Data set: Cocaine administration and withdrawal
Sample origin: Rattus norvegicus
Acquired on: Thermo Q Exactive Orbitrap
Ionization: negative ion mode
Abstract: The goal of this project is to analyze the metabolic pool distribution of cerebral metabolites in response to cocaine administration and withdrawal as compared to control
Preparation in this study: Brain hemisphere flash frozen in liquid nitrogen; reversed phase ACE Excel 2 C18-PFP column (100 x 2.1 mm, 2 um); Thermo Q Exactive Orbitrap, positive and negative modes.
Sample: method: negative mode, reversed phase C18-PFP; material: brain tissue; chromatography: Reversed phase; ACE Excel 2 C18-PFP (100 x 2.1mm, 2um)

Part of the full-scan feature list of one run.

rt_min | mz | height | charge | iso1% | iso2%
0.63 | 449.0 | 2.2e4 | - | - | -
0.63 | 608.1 | 2.1e4 | - | - | -
0.63 | 641.0 | 2.0e4 | - | - | -
0.63 | 253.1 | 1.6e4 | - | - | -
0.63 | 838.0 | 1.2e4 | - | - | -
0.63 | 355.0 | 2.7e4 | - | - | -
0.63 | 453.9 | 1.9e4 | - | - | -
0.63 | 534.0 | 1.6e4 | - | - | -
0.64 | 361.0 | 4.0e4 | - | - | -
0.64 | 271.1 | 3.7e4 | - | - | -
0.64 | 208.0 | 3.7e4 | - | - | -
0.64 | 995.0 | 3.4e4 | - | - | -
0.64 | 960.7 | 3.2e4 | - | - | -
0.64 | 377.0 | 3.1e4 | - | - | -
0.64 | 413.1 | 2.9e4 | - | - | -
0.64 | 892.7 | 2.8e4 | - | - | -
0.64 | 644.0 | 2.7e4 | - | - | -
0.64 | 987.7 | 2.6e4 | - | - | -
0.64 | 435.1 | 2.5e4 | - | - | -
0.64 | 619.1 | 2.5e4 | - | - | -
0.64 | 934.7 | 2.4e4 | - | - | -
0.64 | 249.1 | 2.4e4 | - | - | -
0.64 | 879.0 | 2.2e4 | - | - | -
0.64 | 684.7 | 2.2e4 | - | - | -
0.64 | 477.0 | 2.2e4 | - | - | -
0.64 | 681.0 | 2.1e4 | - | - | -
0.64 | 545.9 | 2.1e4 | - | - | -
0.64 | 504.1 | 2.0e4 | - | - | -
0.64 | 596.9 | 1.9e4 | - | - | -
0.64 | 947.0 | 1.7e4 | - | - | -
0.64 | 230.0 | 1.7e4 | - | - | -
0.64 | 666.0 | 1.7e4 | - | - | -
0.64 | 910.5 | 1.5e4 | - | - | -
0.64 | 198.1 | 1.5e4 | - | - | -
0.64 | 821.7 | 1.4e4 | - | - | -
0.65 | 224.0 | 4.4e4 | - | - | -
0.65 | 313.9 | 4.3e4 | - | - | -
0.65 | 351.9 | 4.2e4 | - | - | -
0.65 | 228.9 | 4.1e4 | - | - | -
0.65 | 382.0 | 4.0e4 | - | - | -
0.65 | 320.0 | 4.0e4 | - | - | -
0.65 | 292.1 | 3.8e4 | - | - | -
0.65 | 419.9 | 3.7e4 | - | - | -
0.65 | 291.2 | 3.6e4 | - | - | -
0.65 | 863.4 | 3.5e4 | - | - | -
0.65 | 488.7 | 3.5e4 | - | - | -
0.65 | 935.8 | 3.4e4 | 1 | 57 | -
0.65 | 311.0 | 3.3e4 | - | - | -
0.65 | 472.8 | 3.3e4 | - | - | -
0.65 | 732.0 | 3.2e4 | - | - | -
0.65 | 382.9 | 3.1e4 | - | - | -
0.65 | 466.8 | 3.1e4 | - | - | -
0.65 | 765.8 | 3.0e4 | 1 | 65 | -
0.65 | 511.0 | 2.9e4 | - | - | -
0.65 | 807.0 | 2.9e4 | - | - | -
0.65 | 955.3 | 2.8e4 | - | - | -
0.65 | 778.8 | 2.8e4 | - | - | -
0.65 | 586.9 | 2.8e4 | - | - | -
0.65 | 641.8 | 2.7e4 | - | - | -
0.65 | 339.0 | 2.7e4 | - | - | -
0.65 | 682.1 | 2.5e4 | - | - | -
0.65 | 752.0 | 2.5e4 | - | - | -
0.65 | 716.8 | 2.5e4 | - | - | -
0.65 | 849.1 | 2.5e4 | - | - | -
0.65 | 852.2 | 2.5e4 | 1 | 73 | -
0.65 | 652.1 | 2.5e4 | - | - | -
0.65 | 473.9 | 2.5e4 | - | - | -
0.65 | 761.0 | 2.4e4 | - | - | -
0.65 | 458.0 | 2.4e4 | - | - | -
0.65 | 635.7 | 2.4e4 | - | - | -
0.65 | 650.9 | 2.4e4 | - | - | -
0.65 | 997.3 | 2.4e4 | - | - | -
0.65 | 952.1 | 2.3e4 | - | - | -
0.65 | 272.0 | 2.3e4 | - | - | -
0.65 | 754.0 | 2.3e4 | - | - | -
0.65 | 885.0 | 2.3e4 | - | - | -
0.65 | 429.7 | 2.3e4 | - | - | -
0.65 | 481.0 | 2.3e4 | - | - | -
0.65 | 630.8 | 2.3e4 | - | - | -
0.65 | 520.8 | 2.3e4 | - | - | -
0.65 | 529.8 | 2.2e4 | - | - | -
0.65 | 737.7 | 2.2e4 | - | - | -
0.65 | 704.1 | 2.2e4 | - | - | -
0.65 | 620.8 | 2.2e4 | - | - | -
0.65 | 295.9 | 2.2e4 | - | - | -
0.65 | 629.9 | 2.1e4 | - | - | -
0.65 | 740.9 | 2.1e4 | - | - | -
0.65 | 819.9 | 2.1e4 | 1 | 72 | -
0.65 | 832.7 | 2.1e4 | - | - | -
0.65 | 697.2 | 2.1e4 | - | - | -
0.65 | 904.1 | 2.0e4 | - | - | -
0.65 | 799.0 | 2.0e4 | - | - | -
0.65 | 418.0 | 2.0e4 | - | - | -
0.65 | 413.9 | 2.0e4 | - | - | -
0.65 | 880.9 | 2.0e4 | - | - | -
0.65 | 841.1 | 2.0e4 | - | - | -
0.65 | 451.0 | 2.0e4 | - | - | -
0.65 | 391.9 | 2.0e4 | - | - | -
0.65 | 977.8 | 1.9e4 | - | - | -
0.65 | 817.8 | 1.9e4 | - | - | -
0.65 | 738.8 | 1.9e4 | - | - | -
0.65 | 720.0 | 1.8e4 | - | - | -
0.65 | 288.1 | 1.8e4 | - | - | -
0.65 | 664.0 | 1.8e4 | - | - | -
0.65 | 871.9 | 1.7e4 | - | - | -
0.65 | 718.8 | 1.7e4 | - | - | -
0.65 | 523.9 | 1.7e4 | - | - | -
0.65 | 639.5 | 1.7e4 | - | - | -
0.65 | 522.0 | 1.7e4 | - | - | -
0.65 | 617.2 | 1.7e4 | - | - | -
0.65 | 595.1 | 1.7e4 | - | - | -
0.65 | 747.4 | 1.6e4 | - | - | -
0.65 | 943.9 | 1.6e4 | - | - | -
0.65 | 250.2 | 1.6e4 | - | - | -
0.65 | 654.0 | 1.5e4 | - | - | -
0.65 | 962.8 | 1.5e4 | - | - | -
0.65 | 940.3 | 1.5e4 | - | - | -
0.65 | 539.9 | 1.5e4 | - | - | -
0.65 | 777.7 | 1.5e4 | - | - | -
0.65 | 931.6 | 1.4e4 | - | - | -
0.65 | 723.8 | 1.4e4 | - | - | -
0.65 | 817.0 | 1.1e4 | - | - | -
0.65 | 445.1 | 3.6e4 | 1 | 35 | -
0.65 | 284.1 | 3.4e4 | - | - | -
0.65 | 795.0 | 3.3e4 | - | - | -
0.65 | 783.2 | 2.7e4 | - | - | -
0.65 | 811.2 | 2.7e4 | - | - | -
0.65 | 804.0 | 2.6e4 | - | - | -
0.65 | 786.6 | 2.5e4 | - | - | -
0.65 | 612.9 | 2.5e4 | - | - | -
0.65 | 675.0 | 2.5e4 | 1 | 52 | -
0.65 | 806.0 | 2.5e4 | - | - | -
0.65 | 907.9 | 2.5e4 | - | - | -
0.65 | 949.0 | 2.5e4 | - | - | -
0.65 | 768.8 | 2.4e4 | 1 | 74 | -
0.65 | 873.9 | 2.4e4 | - | - | -
0.65 | 438.9 | 2.4e4 | - | - | -
0.65 | 851.0 | 2.4e4 | - | - | -
0.65 | 521.6 | 2.3e4 | - | - | -
0.65 | 947.7 | 2.3e4 | - | - | -
0.65 | 872.8 | 2.3e4 | - | - | -
0.65 | 908.5 | 2.2e4 | - | - | -
0.65 | 905.8 | 2.2e4 | - | - | -
0.65 | 857.7 | 2.2e4 | - | - | -
0.65 | 819.2 | 2.2e4 | - | - | -
0.65 | 896.2 | 2.2e4 | - | - | -
0.65 | 509.7 | 2.2e4 | - | - | -
0.65 | 480.0 | 2.2e4 | - | - | -
0.65 | 755.1 | 2.2e4 | - | - | -
0.65 | 845.7 | 2.1e4 | - | - | -
0.65 | 958.1 | 2.1e4 | - | - | -
0.65 | 553.0 | 2.1e4 | - | - | -
0.65 | 810.2 | 2.1e4 | - | - | -
0.65 | 781.0 | 2.0e4 | - | - | -
0.65 | 869.8 | 2.0e4 | - | - | -
0.65 | 713.7 | 2.0e4 | - | - | -
0.65 | 452.0 | 2.0e4 | - | - | -
0.65 | 785.7 | 2.0e4 | - | - | -
0.65 | 729.8 | 2.0e4 | - | - | -
0.65 | 774.9 | 2.0e4 | - | - | -
0.65 | 625.9 | 1.9e4 | - | - | -
0.65 | 560.9 | 1.9e4 | - | - | -
0.65 | 834.0 | 1.9e4 | - | - | -
0.65 | 901.1 | 1.9e4 | - | - | -
0.65 | 569.9 | 1.9e4 | - | - | -
0.65 | 967.7 | 1.8e4 | - | - | -
0.65 | 459.9 | 1.8e4 | - | - | -
0.65 | 570.8 | 1.8e4 | - | - | -
0.65 | 668.7 | 1.8e4 | - | - | -
0.65 | 712.9 | 1.8e4 | - | - | -
0.65 | 608.8 | 1.7e4 | - | - | -
0.65 | 583.1 | 1.7e4 | - | - | -
0.65 | 492.7 | 1.6e4 | - | - | -
0.65 | 963.7 | 1.6e4 | - | - | -
0.65 | 459.0 | 1.5e4 | - | - | -
0.65 | 491.0 | 1.5e4 | - | - | -
0.65 | 498.9 | 1.5e4 | - | - | -
0.65 | 837.4 | 1.5e4 | - | - | -
0.65 | 356.0 | 1.5e4 | - | - | -
0.65 | 223.1 | 1.4e4 | - | - | -
0.65 | 532.0 | 1.4e4 | - | - | -
0.65 | 803.2 | 1.3e4 | - | - | -
0.65 | 933.1 | 1.3e4 | - | - | -
0.65 | 278.3 | 1.3e4 | - | - | -
0.65 | 615.2 | 1.3e4 | - | - | -
0.65 | 495.0 | 1.2e4 | - | - | -
0.65 | 207.0 | 1.0e4 | - | - | -
0.66 | 262.9 | 4.8e4 | - | - | -
0.66 | 252.1 | 4.6e4 | - | - | -
0.66 | 201.0 | 3.9e4 | - | - | -
0.66 | 219.0 | 3.3e4 | - | - | -
0.66 | 285.0 | 3.2e4 | - | - | -
0.66 | 400.0 | 2.9e4 | - | - | -
0.66 | 946.0 | 2.8e4 | - | - | -
0.66 | 745.8 | 2.8e4 | - | - | -
0.66 | 734.0 | 2.7e4 | - | - | -
0.66 | 225.1 | 2.7e4 | - | - | -
0.66 | 657.8 | 2.6e4 | - | - | -
0.66 | 968.8 | 2.6e4 | 1 | 89 | -
0.66 | 814.4 | 2.6e4 | - | - | -
